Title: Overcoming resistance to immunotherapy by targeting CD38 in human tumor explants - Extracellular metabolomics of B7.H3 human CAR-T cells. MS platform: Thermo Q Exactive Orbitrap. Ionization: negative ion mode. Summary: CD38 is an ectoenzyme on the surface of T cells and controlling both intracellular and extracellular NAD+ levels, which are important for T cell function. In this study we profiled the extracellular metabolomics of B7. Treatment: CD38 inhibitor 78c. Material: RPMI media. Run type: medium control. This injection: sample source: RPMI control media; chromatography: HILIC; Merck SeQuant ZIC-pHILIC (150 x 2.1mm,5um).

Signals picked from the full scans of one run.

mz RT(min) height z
369.109 8.94 2.8e6 -
96.970 8.96 2.9e7 -
113.024 8.96 1.3e7 -
87.009 8.96 8.3e6 -
101.024 8.96 8.1e6 -
161.009 8.96 7.3e6 -
319.006 8.96 4.9e6 1
130.051 9.00 3.5e7 1
195.051 9.00 1.4e7 1
71.014 9.00 1.2e7 -
88.040 9.00 1.1e7 -
143.035 9.00 1.1e7 -
217.037 9.00 3.2e6 -
165.040 9.02 6.4e8 1
353.089 9.02 2.3e8 1
339.074 9.02 1.8e8 1
352.093 9.02 5.6e7 -
338.077 9.02 4.4e7 -
365.053 9.02 3.9e6 1
369.084 9.02 3.4e6 -
337.058 9.02 2.8e6 -
119.035 9.04 1.5e7 -
88.040 9.04 1.4e7 1
533.152 9.04 7.2e6 1
310.114 9.04 3.4e6 1
307.114 9.04 3.0e6 -
165.047 9.06 3.9e6 -
541.137 9.06 2.8e6 1
147.030 9.08 3.5e6 -
75.009 9.08 3.2e6 -
89.024 9.10 8.0e7 1
71.014 9.10 3.1e7 1
85.029 9.10 9.5e6 -
269.087 9.10 4.1e6 -
95.014 9.10 4.0e6 -
179.056 9.12 8.7e7 1
113.024 9.12 7.2e7 1
119.035 9.12 1.9e7 1
359.119 9.12 1.9e7 1
149.045 9.12 6.2e6 1
130.087 9.12 3.3e6 -
143.035 9.14 2.2e7 1
83.014 9.14 3.4e6 -
101.024 9.15 5.4e7 1
295.042 9.15 1.7e7 1
331.047 9.15 3.5e6 1
131.035 9.17 1.7e7 1
125.024 9.17 7.1e6 1
161.045 9.19 8.2e7 1
547.167 9.19 7.4e6 1
283.029 9.19 3.2e6 -
367.105 9.21 1.0e8 1
366.109 9.21 2.6e7 -
555.155 9.21 5.9e6 1
203.020 9.21 2.6e6 -
351.074 9.23 4.5e6 1
145.054 9.23 2.7e6 -
325.125 9.25 4.0e7 1
323.078 9.25 2.8e6 -
321.063 9.27 5.1e6 -
145.055 9.27 4.8e6 -
313.112 9.29 1.4e7 1
114.056 9.29 3.0e6 1
145.062 9.31 7.0e8 1
127.051 9.31 4.7e7 1
146.065 9.31 4.0e7 1
383.100 9.31 1.6e7 1
379.068 9.31 1.2e7 1
167.043 9.31 7.9e6 1
146.059 9.31 5.0e6 -
131.046 9.31 4.3e6 -
382.103 9.31 3.9e6 -
195.051 9.33 3.4e7 1
378.072 9.33 2.8e6 -
82.030 9.36 3.5e6 -
124.007 9.38 1.3e7 1
363.074 9.38 1.3e7 1
114.019 9.38 5.2e6 -
362.077 9.38 3.2e6 -
266.087 9.38 3.1e6 1
142.998 9.38 2.8e6 -
349.058 9.40 2.9e6 -
131.046 9.44 8.6e7 1
359.042 9.44 5.6e7 1
113.035 9.44 1.6e7 1
358.046 9.44 1.4e7 -
115.003 9.44 9.3e6 1
375.037 9.44 7.9e6 1
175.032 9.44 2.9e6 -
347.042 9.46 2.9e6 1
175.024 9.48 4.2e8 1
351.057 9.48 1.1e7 1
317.032 9.48 8.9e6 1
114.019 9.48 7.3e6 1
174.017 9.48 5.9e6 -
278.998 9.48 3.2e6 1
421.096 9.50 4.1e6 1
186.004 9.58 9.5e6 1
362.036 9.58 3.5e6 1
261.072 9.58 3.0e6 1
